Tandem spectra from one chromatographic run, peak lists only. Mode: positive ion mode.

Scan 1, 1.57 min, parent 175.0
#1 (107.0 25%)
#2 (116.0 37%)
#3 (123.0 45%)
#4 (125.0 27%)
#5 (128.8 25%)
#6 (139.0 53%)
#7 (140.0 28%)
#8 (141.0 26%)
#9 (143.0 28%)
#10 (143.5 28%)
#11 (145.5 30%)
#12 (153.0 26%)
#13 (156.0 27%)
#14 (157.0 67%)
#15 (159.0 32%)
#16 (159.0 31%)
#17 (173.0 27%)
#18 (175.0 100%)

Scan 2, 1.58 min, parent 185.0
#1 (79.3 34%)
#2 (99.5 28%)
#3 (107.0 60%)
#4 (109.3 27%)
#5 (114.4 26%)
#6 (116.0 100%)
#7 (116.4 34%)
#8 (116.5 32%)
#9 (116.9 45%)
#10 (125.0 52%)
#11 (134.0 59%)
#12 (134.5 29%)
#13 (134.9 27%)
#14 (135.0 26%)
#15 (136.0 29%)
#16 (138.9 27%)
#17 (144.0 38%)
#18 (152.9 44%)

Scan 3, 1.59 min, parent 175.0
#1 (51.3 25%)
#2 (59.7 23%)
#3 (67.7 23%)
#4 (89.0 33%)
#5 (107.5 23%)
#6 (110.4 26%)
#7 (125.0 24%)
#8 (128.4 31%)
#9 (134.0 28%)
#10 (134.5 31%)
#11 (138.0 23%)
#12 (138.7 32%)
#13 (139.0 99%)
#14 (146.0 25%)
#15 (157.0 75%)
#16 (159.0 23%)
#17 (171.0 25%)
#18 (175.0 100%)

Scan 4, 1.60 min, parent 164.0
#1 (88.9 37%)
#2 (89.8 35%)
#3 (98.0 29%)
#4 (103.1 35%)
#5 (107.5 27%)
#6 (111.0 30%)
#7 (116.0 46%)
#8 (120.9 27%)
#9 (125.0 35%)
#10 (125.5 25%)
#11 (128.9 27%)
#12 (134.0 100%)
#13 (134.5 33%)
#14 (134.9 25%)
#15 (143.0 29%)
#16 (143.5 29%)
#17 (146.0 30%)
#18 (156.5 25%)

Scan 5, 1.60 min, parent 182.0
#1 (57.7 31%)
#2 (97.0 35%)
#3 (98.0 50%)
#4 (100.7 34%)
#5 (107.0 44%)
#6 (109.0 46%)
#7 (116.0 40%)
#8 (116.5 28%)
#9 (125.0 33%)
#10 (134.0 100%)
#11 (134.9 35%)
#12 (135.5 48%)
#13 (136.9 42%)
#14 (139.0 79%)
#15 (143.0 91%)
#16 (155.5 37%)
#17 (164.0 38%)
#18 (175.0 60%)

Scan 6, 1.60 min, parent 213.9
#1 (55.5 31%)
#2 (72.8 27%)
#3 (98.3 29%)
#4 (109.2 28%)
#5 (116.0 100%)
#6 (125.0 31%)
#7 (127.0 24%)
#8 (134.0 90%)
#9 (134.5 25%)
#10 (135.0 24%)
#11 (143.0 33%)
#12 (147.9 27%)
#13 (152.9 32%)
#14 (155.0 27%)
#15 (162.0 30%)
#16 (164.0 26%)
#17 (184.9 26%)
#18 (184.9 27%)

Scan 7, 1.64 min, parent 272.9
#1 (65.9 29%)
#2 (96.9 31%)
#3 (134.9 52%)
#4 (158.9 39%)
#5 (163.9 37%)
#6 (175.0 31%)
#7 (186.9 43%)
#8 (194.9 41%)
#9 (197.4 46%)
#10 (198.9 46%)
#11 (198.9 100%)
#12 (206.4 51%)
#13 (216.9 44%)
#14 (220.9 32%)
#15 (228.0 31%)
#16 (235.0 39%)
#17 (237.9 36%)
#18 (272.9 35%)

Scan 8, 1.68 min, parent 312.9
#1 (189.8 32%)
#2 (207.4 31%)
#3 (211.5 27%)
#4 (215.9 36%)
#5 (234.9 27%)
#6 (236.9 27%)
#7 (240.0 43%)
#8 (255.9 29%)
#9 (258.9 100%)
#10 (276.9 95%)
#11 (281.9 30%)
#12 (288.9 29%)
#13 (290.9 36%)
#14 (291.9 34%)
#15 (294.9 74%)
#16 (295.9 40%)
#17 (298.9 35%)
#18 (312.9 29%)

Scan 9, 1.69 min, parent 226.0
#1 (85.0 28%)
#2 (105.0 64%)
#3 (108.9 38%)
#4 (121.0 100%)
#5 (132.9 28%)
#6 (137.0 37%)
#7 (139.0 77%)
#8 (139.0 31%)
#9 (153.0 43%)
#10 (157.0 66%)
#11 (159.0 33%)
#12 (160.9 53%)
#13 (164.9 28%)
#14 (175.0 71%)
#15 (185.0 69%)
#16 (186.9 27%)
#17 (200.9 31%)
#18 (212.9 28%)

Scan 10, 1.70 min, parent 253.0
#1 (47.6 24%)
#2 (92.1 22%)
#3 (119.1 21%)
#4 (137.1 23%)
#5 (151.0 21%)
#6 (156.4 20%)
#7 (167.0 26%)
#8 (180.9 82%)
#9 (191.9 26%)
#10 (195.9 26%)
#11 (198.9 76%)
#12 (203.9 27%)
#13 (208.9 30%)
#14 (216.9 67%)
#15 (234.9 100%)
#16 (236.9 26%)
#17 (253.0 36%)
#18 (253.0 21%)

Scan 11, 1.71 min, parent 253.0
#1 (69.9 12%)
#2 (115.7 14%)
#3 (133.0 12%)
#4 (134.9 13%)
#5 (148.4 12%)
#6 (158.0 13%)
#7 (167.0 12%)
#8 (168.2 13%)
#9 (180.9 21%)
#10 (195.9 14%)
#11 (198.9 57%)
#12 (208.9 17%)
#13 (213.9 12%)
#14 (216.9 27%)
#15 (234.9 100%)
#16 (235.0 12%)
#17 (248.9 12%)
#18 (253.0 21%)

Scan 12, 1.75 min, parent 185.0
#1 (52.5 54%)
#2 (89.0 77%)
#3 (98.0 40%)
#4 (105.0 40%)
#5 (107.0 100%)
#6 (116.0 79%)
#7 (116.0 45%)
#8 (125.0 89%)
#9 (125.5 64%)
#10 (127.0 45%)
#11 (134.0 81%)
#12 (134.5 42%)
#13 (134.5 43%)
#14 (134.9 36%)
#15 (135.0 69%)
#16 (136.9 43%)
#17 (143.5 45%)
#18 (144.0 45%)

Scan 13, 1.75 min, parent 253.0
#1 (62.3 23%)
#2 (91.9 26%)
#3 (93.5 21%)
#4 (121.0 36%)
#5 (126.9 24%)
#6 (165.9 23%)
#7 (176.9 23%)
#8 (180.9 35%)
#9 (184.5 26%)
#10 (198.9 100%)
#11 (199.9 37%)
#12 (200.9 51%)
#13 (209.9 23%)
#14 (216.9 81%)
#15 (217.9 21%)
#16 (235.0 100%)
#17 (236.0 45%)
#18 (252.9 96%)

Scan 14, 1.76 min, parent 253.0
#1 (85.0 18%)
#2 (103.6 17%)
#3 (136.4 20%)
#4 (146.5 15%)
#5 (165.9 18%)
#6 (173.5 17%)
#7 (175.0 16%)
#8 (176.9 18%)
#9 (177.9 15%)
#10 (180.9 38%)
#11 (194.5 16%)
#12 (198.9 75%)
#13 (200.9 17%)
#14 (216.9 31%)
#15 (218.4 20%)
#16 (235.0 100%)
#17 (236.0 28%)
#18 (236.9 44%)

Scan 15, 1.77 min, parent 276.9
#1 (113.5 32%)
#2 (124.0 43%)
#3 (134.9 30%)
#4 (153.0 35%)
#5 (162.9 36%)
#6 (171.0 38%)
#7 (180.9 37%)
#8 (194.9 100%)
#9 (198.9 64%)
#10 (198.9 38%)
#11 (199.4 36%)
#12 (203.4 34%)
#13 (210.9 38%)
#14 (216.9 58%)
#15 (224.0 35%)
#16 (230.9 47%)
#17 (235.0 70%)
#18 (238.9 34%)

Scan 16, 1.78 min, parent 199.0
#1 (53.4 18%)
#2 (56.3 18%)
#3 (74.6 18%)
#4 (96.6 18%)
#5 (116.9 31%)
#6 (121.0 23%)
#7 (122.9 33%)
#8 (134.9 21%)
#9 (139.0 100%)
#10 (140.0 25%)
#11 (141.0 35%)
#12 (157.0 72%)
#13 (159.0 28%)
#14 (170.9 21%)
#15 (175.0 81%)
#16 (176.0 29%)
#17 (177.0 68%)
#18 (178.0 21%)

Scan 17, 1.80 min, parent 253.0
#1 (84.8 30%)
#2 (89.8 20%)
#3 (110.0 21%)
#4 (155.2 24%)
#5 (159.0 22%)
#6 (180.9 20%)
#7 (180.9 21%)
#8 (180.9 25%)
#9 (183.9 26%)
#10 (192.9 25%)
#11 (194.9 20%)
#12 (198.9 54%)
#13 (199.9 36%)
#14 (216.9 71%)
#15 (230.9 26%)
#16 (234.9 100%)
#17 (236.0 23%)
#18 (236.9 31%)

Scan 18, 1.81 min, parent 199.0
#1 (56.0 27%)
#2 (99.9 23%)
#3 (107.0 28%)
#4 (107.5 23%)
#5 (109.8 26%)
#6 (121.0 26%)
#7 (123.0 37%)
#8 (138.9 38%)
#9 (139.0 48%)
#10 (146.0 25%)
#11 (152.9 25%)
#12 (157.0 41%)
#13 (157.0 32%)
#14 (158.0 26%)
#15 (159.0 55%)
#16 (175.0 100%)
#17 (176.0 32%)
#18 (177.0 24%)

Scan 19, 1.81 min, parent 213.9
#1 (76.6 35%)
#2 (98.0 46%)
#3 (107.0 37%)
#4 (118.0 41%)
#5 (125.0 57%)
#6 (126.0 31%)
#7 (134.0 100%)
#8 (134.9 36%)
#9 (137.0 42%)
#10 (143.0 31%)
#11 (146.7 43%)
#12 (155.0 36%)
#13 (157.0 32%)
#14 (175.0 36%)
#15 (178.0 33%)
#16 (191.9 37%)
#17 (192.9 35%)
#18 (194.9 57%)

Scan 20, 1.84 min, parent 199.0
#1 (54.5 24%)
#2 (76.5 24%)
#3 (111.4 28%)
#4 (114.0 23%)
#5 (116.9 23%)
#6 (121.0 44%)
#7 (123.0 22%)
#8 (134.9 56%)
#9 (139.0 71%)
#10 (141.0 25%)
#11 (157.0 100%)
#12 (158.0 19%)
#13 (159.0 37%)
#14 (175.0 35%)
#15 (175.1 19%)
#16 (176.0 29%)
#17 (177.0 24%)
#18 (178.0 23%)

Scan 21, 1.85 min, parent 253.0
#1 (147.0 15%)
#2 (147.1 12%)
#3 (153.0 13%)
#4 (154.0 14%)
#5 (173.0 14%)
#6 (175.0 14%)
#7 (180.9 22%)
#8 (198.9 45%)
#9 (200.9 45%)
#10 (203.9 14%)
#11 (216.9 30%)
#12 (217.9 21%)
#13 (218.9 14%)
#14 (223.9 13%)
#15 (235.0 100%)
#16 (235.9 27%)
#17 (237.0 27%)
#18 (240.4 13%)

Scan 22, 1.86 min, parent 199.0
#1 (82.9 27%)
#2 (88.8 31%)
#3 (100.4 28%)
#4 (101.4 24%)
#5 (122.9 26%)
#6 (125.3 27%)
#7 (138.9 25%)
#8 (140.0 28%)
#9 (141.0 26%)
#10 (148.7 26%)
#11 (150.0 26%)
#12 (157.0 31%)
#13 (169.0 28%)
#14 (171.0 35%)
#15 (175.0 100%)
#16 (177.0 32%)
#17 (180.8 28%)
#18 (194.9 27%)

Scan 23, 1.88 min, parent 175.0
#1 (66.6 26%)
#2 (71.3 20%)
#3 (81.9 25%)
#4 (99.9 21%)
#5 (104.9 19%)
#6 (107.0 25%)
#7 (108.0 20%)
#8 (116.9 21%)
#9 (120.9 41%)
#10 (125.0 28%)
#11 (134.0 37%)
#12 (139.0 43%)
#13 (140.0 19%)
#14 (143.0 47%)
#15 (151.0 21%)
#16 (157.0 100%)
#17 (171.0 24%)
#18 (175.0 42%)

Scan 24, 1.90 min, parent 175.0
#1 (52.7 25%)
#2 (71.6 25%)
#3 (120.1 28%)
#4 (121.0 64%)
#5 (125.0 49%)
#6 (126.0 30%)
#7 (134.0 25%)
#8 (138.7 31%)
#9 (138.9 100%)
#10 (140.0 25%)
#11 (141.0 26%)
#12 (143.0 25%)
#13 (148.9 25%)
#14 (157.0 63%)
#15 (157.0 30%)
#16 (159.0 27%)
#17 (175.0 60%)
#18 (175.3 29%)

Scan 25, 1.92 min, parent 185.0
#1 (89.0 38%)
#2 (90.5 36%)
#3 (98.0 65%)
#4 (107.0 36%)
#5 (112.0 30%)
#6 (116.0 38%)
#7 (117.0 32%)
#8 (120.9 36%)
#9 (125.0 100%)
#10 (134.0 88%)
#11 (135.0 36%)
#12 (139.0 28%)
#13 (143.0 28%)
#14 (143.5 28%)
#15 (153.7 35%)
#16 (155.0 34%)
#17 (164.0 32%)
#18 (165.0 50%)

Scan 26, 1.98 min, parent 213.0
#1 (88.9 19%)
#2 (98.5 22%)
#3 (107.0 24%)
#4 (107.5 20%)
#5 (108.0 24%)
#6 (116.0 37%)
#7 (116.9 24%)
#8 (119.4 22%)
#9 (121.0 18%)
#10 (125.0 100%)
#11 (134.0 55%)
#12 (134.9 47%)
#13 (137.4 21%)
#14 (143.0 41%)
#15 (155.9 19%)
#16 (157.0 24%)
#17 (175.0 19%)
#18 (194.9 20%)

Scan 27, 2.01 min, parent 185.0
#1 (51.8 29%)
#2 (96.5 32%)
#3 (98.0 36%)
#4 (100.9 29%)
#5 (107.0 34%)
#6 (107.5 30%)
#7 (121.0 41%)
#8 (125.0 85%)
#9 (125.0 29%)
#10 (134.0 100%)
#11 (134.9 41%)
#12 (135.0 40%)
#13 (141.0 56%)
#14 (143.0 97%)
#15 (143.5 28%)
#16 (152.9 32%)
#17 (154.9 35%)
#18 (157.0 32%)

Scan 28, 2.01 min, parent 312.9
#1 (80.5 22%)
#2 (193.0 20%)
#3 (209.6 23%)
#4 (215.9 26%)
#5 (227.9 20%)
#6 (232.1 20%)
#7 (251.9 21%)
#8 (258.9 20%)
#9 (260.0 23%)
#10 (264.9 26%)
#11 (270.3 20%)
#12 (272.9 20%)
#13 (276.9 37%)
#14 (277.9 39%)
#15 (290.9 30%)
#16 (294.9 100%)
#17 (295.9 33%)
#18 (312.9 24%)

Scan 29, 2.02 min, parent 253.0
#1 (88.7 16%)
#2 (117.1 14%)
#3 (140.9 14%)
#4 (168.9 14%)
#5 (172.6 16%)
#6 (178.9 15%)
#7 (180.9 18%)
#8 (181.9 16%)
#9 (183.4 15%)
#10 (185.9 14%)
#11 (198.9 55%)
#12 (200.9 16%)
#13 (216.9 100%)
#14 (228.9 14%)
#15 (230.9 16%)
#16 (234.9 74%)
#17 (235.9 20%)
#18 (253.0 34%)

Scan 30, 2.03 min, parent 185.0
#1 (89.0 39%)
#2 (105.0 29%)
#3 (107.0 53%)
#4 (116.5 37%)
#5 (116.9 34%)
#6 (117.0 30%)
#7 (121.0 74%)
#8 (125.0 77%)
#9 (130.8 50%)
#10 (134.0 100%)
#11 (134.9 51%)
#12 (135.0 42%)
#13 (138.9 28%)
#14 (140.0 28%)
#15 (143.0 39%)
#16 (146.5 41%)
#17 (153.0 34%)
#18 (171.0 37%)

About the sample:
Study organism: Actinomyces
Mass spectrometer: maXis
Project: ICBG Stuffs Upload
Repository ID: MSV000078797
